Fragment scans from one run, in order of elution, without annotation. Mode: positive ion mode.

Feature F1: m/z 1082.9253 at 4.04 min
(169.1315,65)
(197.1269,48)
(211.1418,58)
(228.1318,54)
(230.1128,52)
(280.1637,61)
(282.1828,45)
(298.1763,53)
(356.1943,61)
(426.2364,88)
(448.2350,72)
(485.2321,85)
(572.3307,77)
(598.3223,84)
(666.3625,50)
(729.4019,63)
(740.3755,44)
(757.9062,46)
(784.9405,91)
(785.4420,79)
(839.4448,84)
(839.9524,46)
(862.4786,100)
(863.4774,63)
(938.5253,54)
(1052.0621,64)
(1052.5610,45)
(1082.9258,73)

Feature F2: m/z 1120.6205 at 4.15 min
(169.1315,53)
(197.1275,51)
(199.1816,93)
(227.1742,76)
(243.1105,64)
(298.1718,89)
(341.2196,58)
(408.2190,45)
(415.2571,61)
(426.2314,53)
(448.2279,49)
(485.2395,49)
(572.3241,74)
(581.2953,47)
(598.3223,62)
(711.4022,45)
(712.3984,57)
(729.3950,62)
(740.3775,52)
(757.9191,51)
(784.9396,64)
(785.4434,50)
(814.9625,68)
(862.4735,100)
(895.9767,58)
(896.5010,49)
(1108.6117,47)
(1120.6198,56)

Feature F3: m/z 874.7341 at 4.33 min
(110.0723,27)
(136.0750,33)
(183.1512,27)
(197.1243,13)
(199.1789,100)
(205.1199,26)
(211.1452,40)
(227.1788,90)
(228.1738,17)
(230.1149,18)
(243.1157,17)
(252.1031,25)
(356.1974,18)
(372.1511,22)
(415.2581,21)
(426.2317,17)
(448.2308,24)
(454.3092,14)
(469.2772,19)
(478.3076,13)
(519.2812,15)
(577.3134,15)
(583.8237,17)
(598.3307,16)
(692.3423,14)
(729.4184,20)
(785.4069,16)
(815.4246,14)

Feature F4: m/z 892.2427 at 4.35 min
(86.0969,17)
(110.0729,32)
(119.0829,18)
(157.1333,36)
(183.1477,48)
(185.1284,100)
(186.1318,19)
(197.1268,16)
(199.1831,25)
(205.1177,25)
(211.1438,49)
(212.1056,16)
(230.1161,17)
(243.1086,17)
(280.1650,23)
(282.1820,17)
(298.1789,24)
(298.2111,98)
(299.2156,18)
(325.1855,19)
(372.1487,22)
(379.1652,19)
(413.7300,23)
(415.2537,17)
(448.2269,42)
(519.2703,16)
(862.4700,23)
(884.4651,20)

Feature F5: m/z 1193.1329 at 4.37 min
(126.0535,10)
(138.0559,49)
(168.0664,28)
(169.0677,4)
(169.1330,4)
(186.0773,23)
(197.1265,4)
(204.0863,65)
(205.0877,8)
(268.1632,3)
(325.1862,13)
(366.1396,100)
(367.1439,10)
(396.2268,11)
(407.1678,6)
(495.2966,3)
(509.2994,6)
(566.3286,6)
(580.3668,3)
(622.3890,4)
(666.3620,4)
(731.2843,4)
(735.4671,4)
(785.4556,4)
(862.4648,5)
(863.4840,3)
(1153.6705,3)
(1155.6486,4)

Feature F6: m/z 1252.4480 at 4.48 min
(183.1143,46)
(197.1263,29)
(200.1387,90)
(228.1350,92)
(280.1703,23)
(282.1839,30)
(298.1743,26)
(309.1929,23)
(310.1785,31)
(325.1823,26)
(327.2025,94)
(328.2068,31)
(396.2246,31)
(408.2236,29)
(426.2335,68)
(572.3317,40)
(666.3545,22)
(767.4276,23)
(768.4442,25)
(784.9420,45)
(785.4463,29)
(824.4844,31)
(862.4737,59)
(863.4698,33)
(933.5129,23)
(938.0526,24)
(1143.6475,100)
(1144.6633,42)

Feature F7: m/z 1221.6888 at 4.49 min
(171.1489,65)
(197.1272,27)
(199.1441,30)
(230.1133,26)
(233.1290,21)
(280.1643,33)
(298.1752,36)
(408.2202,27)
(426.2360,39)
(448.2346,24)
(572.3274,40)
(572.8326,23)
(604.3295,64)
(666.3561,24)
(703.4083,27)
(703.8972,30)
(717.4243,22)
(729.3981,21)
(759.9421,21)
(784.9339,41)
(785.4401,47)
(785.9424,23)
(816.4734,21)
(862.4771,51)
(863.4902,30)
(1010.5746,35)
(1143.6521,100)
(1144.6537,68)

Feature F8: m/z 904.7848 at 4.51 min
(159.1141,77)
(169.1356,16)
(183.1459,27)
(187.1077,26)
(198.1245,19)
(205.1184,16)
(211.1479,16)
(226.1196,100)
(226.1561,41)
(228.1319,16)
(282.1805,29)
(298.1762,15)
(325.1833,22)
(354.1757,86)
(415.2560,15)
(437.2849,19)
(448.2238,17)
(453.2488,19)
(550.3307,22)
(552.3141,26)
(587.3401,17)
(648.4426,43)
(663.4025,28)
(729.3969,15)
(806.4804,22)
(812.4356,17)
(873.5554,37)
(874.5588,19)

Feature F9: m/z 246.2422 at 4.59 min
(102.0900,5)
(122.9544,7)
(152.8999,5)
(158.1019,7)
(171.0010,6)
(174.9916,6)
(175.0092,6)
(176.0221,6)
(202.2137,14)
(203.9573,6)
(227.0955,5)
(228.2341,23)
(229.0695,5)
(246.2411,100)

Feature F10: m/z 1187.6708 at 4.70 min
(183.1484,55)
(198.1240,25)
(200.1386,32)
(211.1428,33)
(226.1185,100)
(226.1555,28)
(228.1321,47)
(298.1768,37)
(323.1705,36)
(354.1764,27)
(426.2305,37)
(436.2546,77)
(453.2440,25)
(473.7764,23)
(542.8036,25)
(552.3151,38)
(572.3253,24)
(572.8446,24)
(587.3374,40)
(587.8408,31)
(588.3418,23)
(624.3698,31)
(663.3831,31)
(784.9431,26)
(862.4667,32)
(863.4793,29)
(1143.6421,50)
(1144.6598,39)

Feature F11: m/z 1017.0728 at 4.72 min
(169.1334,100)
(183.1504,27)
(197.1293,86)
(205.1166,39)
(230.1117,18)
(280.1658,18)
(282.1826,21)
(298.1786,20)
(325.1868,58)
(354.1796,16)
(396.2221,39)
(408.2246,16)
(426.2289,20)
(448.2281,30)
(509.3048,45)
(572.3279,20)
(572.8342,18)
(592.3447,34)
(622.3946,34)
(691.3474,15)
(705.4263,26)
(729.4012,16)
(740.3683,18)
(785.4449,18)
(818.5114,16)
(862.4708,27)
(863.4766,15)
(933.5270,17)

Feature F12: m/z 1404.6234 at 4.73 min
(226.1196,100)
(257.1219,33)
(323.1688,50)
(327.1771,20)
(339.1670,29)
(354.1842,19)
(356.1936,47)
(396.2212,19)
(408.2460,24)
(436.2566,77)
(440.2496,30)
(453.2413,26)
(511.2815,58)
(581.3054,44)
(606.8338,33)
(607.3409,26)
(615.8335,22)
(624.3693,44)
(651.3622,95)
(651.8639,32)
(707.9014,32)
(784.9391,24)
(791.4404,75)
(792.4463,45)
(1059.6331,21)
(1143.6484,48)
(1144.6567,23)
(1402.7837,20)

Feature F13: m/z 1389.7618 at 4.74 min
(84.0447,15)
(183.1485,22)
(198.1228,14)
(200.1399,34)
(211.1427,27)
(226.1180,100)
(228.1325,27)
(252.1055,14)
(286.1895,17)
(323.1708,38)
(354.1671,21)
(415.2564,19)
(436.2550,61)
(438.3091,16)
(453.2402,23)
(454.2509,17)
(511.2880,20)
(590.3272,17)
(624.3720,34)
(663.3817,27)
(664.3931,23)
(784.9451,21)
(862.4660,16)
(1059.6259,14)
(1143.6444,24)
(1287.7235,14)
(1387.4248,19)
(1389.7765,21)

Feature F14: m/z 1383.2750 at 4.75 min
(183.1464,28)
(211.1438,22)
(226.1188,100)
(228.1344,41)
(230.1149,19)
(323.1716,44)
(327.1675,20)
(354.1758,21)
(408.2209,22)
(436.2553,61)
(437.2568,22)
(453.2502,28)
(511.2840,26)
(552.3201,27)
(572.3331,34)
(572.8305,21)
(587.3307,46)
(587.8338,25)
(624.3721,26)
(663.3823,43)
(664.3836,20)
(784.9327,23)
(785.4487,23)
(862.4723,34)
(1143.6445,41)
(1144.6598,27)
(1286.7434,40)
(1287.7362,27)

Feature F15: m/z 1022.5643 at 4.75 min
(110.0718,17)
(136.0754,15)
(137.0794,10)
(157.1353,13)
(169.1325,100)
(170.1415,10)
(183.1508,13)
(197.1313,40)
(205.1173,14)
(211.1463,12)
(226.1171,11)
(230.1075,14)
(252.1115,16)
(281.1798,11)
(282.1801,10)
(298.1752,10)
(325.1855,52)
(396.2240,27)
(415.2547,14)
(510.3169,13)
(572.8288,12)
(592.3478,23)
(593.3437,11)
(622.3942,18)
(705.4236,15)
(729.3960,10)
(736.4939,12)
(862.4738,13)

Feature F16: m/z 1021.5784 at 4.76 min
(136.0741,15)
(169.1332,100)
(183.1463,25)
(197.1286,69)
(201.1211,15)
(205.1167,14)
(252.1088,18)
(280.1648,18)
(294.1764,18)
(297.1931,14)
(325.1870,47)
(326.1848,24)
(340.1877,15)
(396.2311,30)
(437.2250,15)
(448.2258,19)
(509.3071,20)
(511.8023,13)
(514.2908,14)
(564.3356,15)
(572.3254,31)
(592.3508,13)
(622.3798,13)
(663.3784,15)
(705.4274,19)
(730.4047,17)
(862.4799,13)
(934.5145,13)

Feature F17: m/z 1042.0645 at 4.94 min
(110.0716,15)
(136.0755,19)
(169.1328,13)
(183.1486,58)
(198.1235,19)
(211.1443,54)
(217.1331,13)
(226.1185,100)
(233.1276,13)
(245.1277,17)
(268.1643,19)
(323.1705,32)
(340.1639,17)
(354.1763,14)
(410.2397,23)
(436.2540,25)
(453.2460,17)
(473.2364,16)
(480.3208,13)
(500.2836,18)
(511.2837,12)
(578.2993,17)
(598.3060,13)
(624.3713,12)
(629.3242,15)
(677.3922,15)
(716.3555,14)
(829.4378,13)

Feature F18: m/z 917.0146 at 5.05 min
(110.0708,13)
(115.0846,13)
(169.1320,14)
(183.1488,58)
(197.1276,13)
(198.1241,27)
(205.1159,15)
(211.1425,58)
(226.1191,100)
(226.1551,18)
(227.1174,14)
(239.1106,14)
(243.1462,13)
(245.1304,15)
(323.1718,26)
(327.1641,14)
(339.2039,17)
(354.1762,24)
(410.2387,13)
(436.2552,22)
(453.2444,19)
(484.7880,12)
(507.2260,15)
(511.2887,17)
(624.3688,24)
(640.3655,14)
(753.4407,19)
(862.4749,12)

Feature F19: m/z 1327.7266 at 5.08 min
(157.0957,23)
(183.1497,29)
(185.0908,19)
(198.1205,25)
(211.1422,21)
(226.1190,100)
(226.1517,20)
(268.1289,65)
(286.1397,71)
(323.1751,51)
(371.2289,37)
(372.2317,29)
(381.2155,72)
(382.2280,22)
(399.2212,47)
(400.2248,29)
(436.2579,54)
(440.2503,32)
(487.2743,20)
(507.2298,24)
(511.2881,26)
(624.3718,20)
(660.3397,21)
(946.5296,20)
(997.5620,35)
(1059.5983,22)
(1060.5859,21)
(1280.3673,25)

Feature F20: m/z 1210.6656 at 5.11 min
(183.1509,36)
(187.1457,16)
(198.1230,18)
(211.1438,37)
(226.1190,100)
(227.1233,17)
(268.1299,56)
(286.1409,35)
(323.1701,26)
(327.1645,27)
(371.2290,17)
(381.2084,31)
(382.2129,17)
(399.2253,41)
(408.2527,16)
(426.2402,18)
(436.2583,59)
(437.2542,24)
(440.2546,20)
(453.2481,17)
(470.2425,23)
(507.2251,21)
(511.2874,24)
(529.2988,95)
(530.2960,17)
(964.5438,27)
(965.5430,16)
(1059.6172,18)

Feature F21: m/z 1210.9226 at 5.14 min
(169.1305,22)
(183.1468,36)
(184.1543,20)
(211.1434,42)
(226.1195,100)
(260.1072,18)
(268.1286,38)
(286.1397,35)
(287.1397,22)
(323.1698,23)
(327.1712,16)
(339.2045,16)
(354.1761,21)
(371.2274,33)
(381.2105,53)
(399.2241,40)
(422.2427,16)
(436.2562,70)
(470.2449,20)
(507.2244,26)
(511.2941,19)
(512.2899,18)
(529.2949,42)
(530.2966,31)
(598.3000,23)
(606.3687,15)
(1060.5779,18)
(1060.9236,16)

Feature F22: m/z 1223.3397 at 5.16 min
(129.1040,13)
(147.0782,31)
(171.1164,13)
(183.1474,16)
(185.0894,17)
(211.1421,41)
(226.1189,56)
(226.1554,14)
(230.1159,14)
(245.1308,32)
(268.1334,38)
(269.1357,13)
(278.1163,27)
(286.1427,56)
(287.1484,19)
(323.1714,28)
(324.2335,17)
(342.1820,14)
(353.2170,21)
(359.2041,14)
(371.2259,36)
(381.2112,57)
(382.2136,14)
(399.2216,36)
(470.2424,16)
(488.2547,100)
(489.2571,23)
(507.2280,20)

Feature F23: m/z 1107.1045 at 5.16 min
(159.0919,12)
(183.1511,29)
(195.1058,12)
(198.1233,28)
(211.1439,48)
(226.1178,100)
(268.1252,42)
(268.1622,14)
(286.1363,24)
(325.1913,18)
(327.1599,12)
(354.1778,25)
(371.2337,13)
(381.2134,27)
(399.2255,41)
(408.2620,12)
(422.2487,15)
(436.2512,41)
(437.2623,14)
(453.2336,15)
(507.2211,12)
(550.3383,12)
(551.3314,14)
(598.2927,14)
(648.4417,12)
(698.3713,15)
(862.4732,13)
(921.5099,12)

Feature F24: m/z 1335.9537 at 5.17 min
(157.0959,19)
(183.1504,42)
(185.0905,33)
(205.1163,17)
(211.1426,29)
(226.1184,75)
(226.1524,21)
(250.1170,22)
(268.1287,100)
(269.1298,19)
(286.1408,98)
(287.1429,23)
(309.1550,22)
(323.1690,21)
(363.2017,22)
(371.2299,37)
(381.2126,88)
(382.2164,22)
(399.2227,78)
(436.2519,36)
(470.2409,18)
(507.2219,36)
(511.2878,40)
(598.3083,25)
(624.3662,19)
(862.4724,18)
(1060.9165,18)
(1143.6471,19)

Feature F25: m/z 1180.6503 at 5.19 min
(183.1482,29)
(185.0893,16)
(187.1424,13)
(211.1456,40)
(212.1452,13)
(226.1186,22)
(226.1589,9)
(268.1306,50)
(286.1403,51)
(323.1773,10)
(339.2069,11)
(353.2141,9)
(355.2016,11)
(360.1939,100)
(361.2003,21)
(363.2031,12)
(371.2301,17)
(372.2344,9)
(381.2150,26)
(382.2130,12)
(399.2274,42)
(400.2244,9)
(452.2962,10)
(470.2455,14)
(507.2243,21)
(662.4137,14)
(1060.5916,11)
(1180.6439,32)

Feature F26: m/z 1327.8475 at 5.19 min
(183.1499,33)
(185.0918,19)
(198.1230,18)
(211.1440,50)
(226.1182,100)
(268.1285,72)
(286.1398,47)
(323.1710,22)
(327.1651,29)
(354.1764,16)
(371.2273,29)
(381.2129,53)
(399.2232,56)
(408.2596,19)
(436.2521,67)
(470.2479,20)
(507.2180,22)
(511.2827,30)
(598.2995,27)
(624.3709,28)
(862.4800,15)
(970.0377,21)
(1059.6227,29)
(1060.6154,19)
(1060.9220,18)
(1143.6417,18)
(1144.6414,17)
(1292.7183,16)

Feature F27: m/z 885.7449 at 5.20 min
(110.0734,14)
(136.0738,15)
(169.1339,16)
(183.1482,94)
(185.0912,24)
(198.1234,11)
(211.1446,100)
(215.1422,11)
(217.1377,16)
(226.1187,50)
(226.1552,19)
(245.1285,15)
(263.1424,23)
(268.1299,80)
(268.1643,11)
(286.1388,62)
(323.1703,17)
(339.1980,20)
(353.2178,12)
(360.1956,72)
(361.1955,14)
(371.2256,20)
(381.2143,38)
(399.2251,19)
(400.2280,12)
(507.2173,19)
(508.2186,15)
(845.4172,12)

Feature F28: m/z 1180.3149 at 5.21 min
(169.1308,11)
(183.1474,47)
(184.1568,11)
(187.1440,13)
(198.1203,14)
(211.1430,54)
(226.1187,48)
(242.1129,11)
(263.1440,22)
(268.1286,52)
(286.1392,57)
(287.1371,13)
(360.1934,100)
(361.1949,24)
(371.2322,13)
(381.2126,47)
(399.2273,37)
(400.2202,11)
(408.2637,11)
(470.2433,26)
(488.2543,16)
(508.2187,11)
(624.3733,16)
(662.4303,17)
(811.4847,11)
(1059.6188,16)
(1143.6389,13)
(1180.3046,31)

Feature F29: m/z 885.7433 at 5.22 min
(86.0971,16)
(101.0718,15)
(120.0834,13)
(157.0970,21)
(181.0951,28)
(183.1500,100)
(184.1508,28)
(185.0916,26)
(198.1246,14)
(211.1441,71)
(217.1303,32)
(226.1159,35)
(227.1076,18)
(268.1303,33)
(282.1835,14)
(286.1404,74)
(287.1398,14)
(308.2008,16)
(327.1691,14)
(360.1902,58)
(371.2287,34)
(381.2105,50)
(399.2218,28)
(452.2863,31)
(453.2441,16)
(470.2500,16)
(507.2270,26)
(511.2887,18)

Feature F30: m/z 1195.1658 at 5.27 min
(183.1488,69)
(197.1275,19)
(198.1246,28)
(211.1428,69)
(226.1177,100)
(257.1286,18)
(268.1276,83)
(286.1391,66)
(323.1720,29)
(327.1672,24)
(339.2005,27)
(354.1765,26)
(371.2298,35)
(381.2157,46)
(399.2227,48)
(436.2553,54)
(453.2406,18)
(470.2396,26)
(507.2231,21)
(511.2845,35)
(598.3008,24)
(624.3777,36)
(697.3726,18)
(946.5314,25)
(1059.6199,33)
(1060.5807,22)
(1143.6460,44)
(1144.6503,28)

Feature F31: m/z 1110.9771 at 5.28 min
(115.0863,15)
(169.1328,18)
(183.1501,41)
(198.1238,31)
(207.1095,16)
(211.1434,65)
(226.1218,100)
(257.1254,29)
(268.1653,21)
(323.1751,27)
(327.1642,16)
(339.2023,19)
(340.1706,16)
(354.1794,35)
(355.1269,15)
(367.2363,19)
(410.2398,30)
(422.2462,15)
(436.2553,32)
(453.2423,29)
(466.2935,15)
(511.2899,24)
(566.3203,15)
(578.3069,17)
(624.3682,28)
(712.3981,17)
(728.4104,16)
(1074.5656,17)

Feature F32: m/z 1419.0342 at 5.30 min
(183.1500,9)
(211.1451,12)
(226.1187,9)
(268.1285,4)
(286.1385,7)
(323.1717,15)
(327.1656,5)
(371.2280,6)
(381.2127,14)
(399.2241,11)
(415.2335,38)
(416.2376,4)
(436.2559,10)
(440.2513,5)
(507.2246,4)
(511.2826,7)
(533.3032,10)
(598.2959,6)
(624.3712,6)
(640.3478,4)
(641.3467,4)
(737.3972,100)
(738.3984,40)
(739.3950,8)
(850.4789,5)
(905.4496,5)
(1059.6185,7)
(1060.6027,4)

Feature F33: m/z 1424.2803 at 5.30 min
(129.1017,25)
(183.1476,21)
(211.1445,17)
(226.1170,19)
(268.1262,17)
(286.1395,31)
(323.1721,21)
(327.1647,13)
(371.2323,13)
(381.2091,22)
(382.2198,14)
(399.2283,15)
(415.2362,24)
(416.2321,13)
(436.2633,20)
(533.3046,16)
(624.3776,12)
(697.3752,15)
(737.3970,100)
(738.3990,84)
(739.3975,21)
(909.4907,14)
(910.5110,13)
(1060.6217,18)
(1293.0472,15)
(1293.7079,14)
(1422.4908,13)
(1422.7152,17)

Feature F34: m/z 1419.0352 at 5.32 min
(183.1494,7)
(205.0944,6)
(211.1430,18)
(226.1169,16)
(268.1289,12)
(286.1379,8)
(318.1818,5)
(323.1719,23)
(327.1657,7)
(371.2223,6)
(381.2182,12)
(399.2220,14)
(415.2321,48)
(416.2373,11)
(436.2546,12)
(507.2213,5)
(511.2887,6)
(533.3072,8)
(624.3702,10)
(737.3958,100)
(738.4001,41)
(739.4023,10)
(850.4898,5)
(851.4828,7)
(905.4528,5)
(946.5510,5)
(1059.6165,9)
(1292.7181,6)

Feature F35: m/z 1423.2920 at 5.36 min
(102.0566,11)
(120.0802,13)
(136.0719,17)
(159.0983,11)
(211.1419,25)
(226.1201,24)
(268.1273,23)
(286.1340,11)
(323.1743,20)
(324.2223,14)
(343.1917,11)
(399.2153,15)
(415.2362,34)
(436.2562,27)
(478.2661,11)
(511.2862,12)
(537.3061,10)
(737.3962,100)
(738.4104,51)
(1260.0197,10)
(1369.6042,10)
(1408.2191,18)
(1415.5723,12)
(1417.0256,11)
(1417.1088,11)
(1417.6294,10)
(1418.5613,11)
(1420.0272,14)

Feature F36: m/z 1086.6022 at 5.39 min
(169.1355,15)
(183.1469,42)
(197.1276,12)
(198.1251,16)
(199.1061,14)
(211.1447,38)
(226.1193,100)
(227.1240,14)
(268.1297,47)
(280.1643,14)
(282.1789,13)
(286.1406,28)
(323.1745,17)
(327.1718,16)
(356.1885,14)
(371.2295,12)
(381.2126,21)
(399.2227,12)
(436.2520,36)
(437.2531,14)
(453.2525,12)
(511.2841,25)
(624.3761,19)
(697.3777,13)
(729.4099,14)
(905.4830,12)
(947.5315,12)
(1060.6082,17)

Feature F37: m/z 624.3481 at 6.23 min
(331.9548,3)
(337.2726,3)
(393.9723,3)
(415.9735,2)
(455.9849,4)
(475.9943,4)
(477.9880,3)
(540.0059,15)
(558.0148,7)
(622.0294,100)

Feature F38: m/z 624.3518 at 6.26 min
(331.9520,2)
(393.9694,4)
(413.9762,2)
(415.9681,2)
(455.9845,2)
(475.9931,3)
(477.9848,5)
(540.0072,12)
(558.0197,3)
(622.0287,100)

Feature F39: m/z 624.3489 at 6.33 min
(331.9520,3)
(393.9712,3)
(413.9754,2)
(415.9716,3)
(455.9818,3)
(475.9951,3)
(477.9873,6)
(540.0040,14)
(541.0052,2)
(558.0201,4)
(622.0285,100)

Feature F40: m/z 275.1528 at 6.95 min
(108.9967,3)
(110.9779,3)
(120.0943,4)
(157.0195,3)
(165.0025,3)
(190.0997,3)
(191.1212,3)
(193.1287,2)
(196.9019,2)
(198.1114,4)
(219.1018,3)
(219.2614,3)
(228.0673,3)
(239.1350,7)
(240.1286,2)
(254.9115,2)
(256.2640,5)
(257.1415,26)
(258.0929,2)
(258.1466,3)
(258.2001,3)
(275.1536,100)

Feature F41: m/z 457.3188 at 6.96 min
(115.9583,3)
(119.0022,3)
(122.1010,3)
(133.9730,3)
(151.0059,4)
(222.0173,3)
(239.1325,22)
(249.0284,3)
(255.1226,3)
(257.1433,37)
(258.1446,4)
(273.9195,3)
(275.0984,3)
(275.1535,100)
(275.2485,3)
(275.3092,4)
(276.1562,20)
(277.1866,12)
(283.0719,3)
(293.1622,45)
(294.1707,11)
(295.1772,4)
(311.1759,7)
(343.2150,3)
(349.1943,3)
(354.1219,3)
(355.0570,3)
(381.1068,3)

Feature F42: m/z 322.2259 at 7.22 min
(98.9825,12)
(100.9879,5)
(112.0294,25)
(112.9863,6)
(131.0027,31)
(149.0109,41)
(167.0226,42)
(167.1229,9)
(219.1137,9)
(223.0486,19)
(231.0908,6)
(232.1026,9)
(241.9091,6)
(249.1756,7)
(250.9796,7)
(253.0884,8)
(267.1598,17)
(268.1759,6)
(285.1759,17)
(289.1623,6)
(303.1833,100)
(304.1873,25)
(307.1668,7)
(308.1810,6)

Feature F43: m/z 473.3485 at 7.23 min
(95.0844,11)
(112.0267,10)
(131.0011,8)
(149.0132,12)
(167.0206,24)
(205.0424,6)
(217.1269,32)
(223.0472,60)
(255.0807,6)
(261.0261,7)
(267.1592,12)
(268.1698,7)
(285.1750,38)
(285.2417,6)
(286.1776,11)
(289.1568,6)
(294.2130,6)
(303.1833,100)
(304.1891,21)
(309.8267,6)
(321.1970,19)
(322.2296,32)
(322.7310,10)
(341.2077,7)
(359.2087,34)
(377.2408,12)
(378.2237,14)
(473.3436,9)

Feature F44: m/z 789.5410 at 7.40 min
(105.0648,3)
(109.1019,4)
(138.1341,3)
(157.0168,3)
(179.1766,3)
(184.0744,100)
(185.0743,7)
(186.0784,5)
(237.1029,3)
(250.2641,3)
(271.0136,3)
(310.9233,3)
(329.8117,3)
(341.3079,4)
(343.0158,4)
(414.9445,3)
(519.0722,3)
(539.1079,3)
(549.0057,3)
(603.5339,56)
(604.5324,10)
(604.5544,12)
(605.5546,17)
(606.5553,7)
(731.0322,4)
(756.9997,3)
(759.8199,3)
(786.6035,3)

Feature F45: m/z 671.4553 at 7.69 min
(151.9750,6)
(225.0453,7)
(227.0601,6)
(267.1509,6)
(312.0969,6)
(317.1784,93)
(318.1859,10)
(319.1931,28)
(335.1881,100)
(336.1958,24)
(337.2058,44)
(338.2126,6)
(340.1808,7)
(354.0602,9)
(354.2047,8)
(355.2180,10)
(358.1721,6)
(374.1507,7)
(386.1711,9)
(393.2299,6)
(437.1305,12)
(444.2446,6)
(461.0176,6)
(477.3072,7)
(494.0714,7)
(537.3683,7)
(668.4206,7)
(669.3297,8)

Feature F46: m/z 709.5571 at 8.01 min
(184.0714,5)
(232.0462,3)
(240.1527,3)
(279.1006,3)
(339.2194,2)
(342.0933,2)
(350.2431,2)
(353.2664,86)
(354.2713,29)
(355.2750,3)
(358.0445,2)
(362.6628,2)
(377.3269,3)
(378.0382,2)
(379.2812,100)
(380.2840,17)
(381.2976,3)
(419.6846,3)
(445.2093,2)

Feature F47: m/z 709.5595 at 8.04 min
(96.9223,4)
(99.0765,4)
(184.0840,5)
(206.9494,4)
(295.0804,4)
(295.2009,4)
(298.2559,4)
(317.1981,4)
(353.2662,100)
(354.2655,36)
(366.1365,5)
(373.1050,4)
(379.2817,93)
(380.2824,24)
(381.2969,4)
(416.2202,4)
(425.9496,3)
(494.8072,5)
(535.4406,4)
(590.3912,4)
(688.4669,5)

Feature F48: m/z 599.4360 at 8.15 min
(318.0605,2)
(318.9380,2)
(319.1950,19)
(320.1979,4)
(337.2035,100)
(338.2107,25)
(339.2222,3)
(355.2180,13)
(356.2257,4)
(357.2232,5)

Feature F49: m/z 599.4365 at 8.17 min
(142.0623,2)
(279.0346,2)
(303.2173,2)
(319.1958,25)
(320.2002,8)
(321.2289,3)
(325.2144,2)
(337.2062,100)
(338.2091,16)
(339.2086,2)
(341.2108,2)
(355.2159,26)
(356.2161,3)
(463.8130,2)
(504.5369,2)
(506.3657,2)

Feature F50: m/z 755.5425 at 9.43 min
(117.0943,4)
(147.1195,5)
(163.1096,4)
(175.1324,4)
(184.0735,100)
(184.1025,7)
(215.1772,5)
(233.1746,4)
(307.3026,5)
(311.1813,4)
(313.2004,6)
(331.2151,6)
(337.2735,4)
(361.2760,4)
(362.2797,3)
(363.2881,6)
(367.3196,7)
(389.2701,3)
(389.3024,5)
(392.2918,3)
(447.2906,4)
(505.3333,5)
(561.3843,4)
(563.3691,3)
(621.4155,4)
(679.4616,4)
(694.5288,4)
(737.4870,4)

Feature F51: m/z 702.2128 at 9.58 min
(149.0481,9)
(167.0615,15)
(184.0736,78)
(185.0766,10)
(223.0619,35)
(224.0685,13)
(225.0442,22)
(268.9828,10)
(281.0548,22)
(285.0072,9)
(297.0917,12)
(299.0616,63)
(300.0602,13)
(303.0212,17)
(341.0244,20)
(343.0109,9)
(355.0726,100)
(356.0764,30)
(357.0700,24)
(359.0285,81)
(360.0335,20)
(361.0279,12)
(365.1048,11)
(371.1034,18)
(373.0927,21)
(429.0908,30)
(431.0679,13)
(699.4513,18)

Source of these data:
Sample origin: Homo sapiens
Mass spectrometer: maXis
Clinical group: healthy
Material: breast milk
Extract: methanol-water (4:1)
Method: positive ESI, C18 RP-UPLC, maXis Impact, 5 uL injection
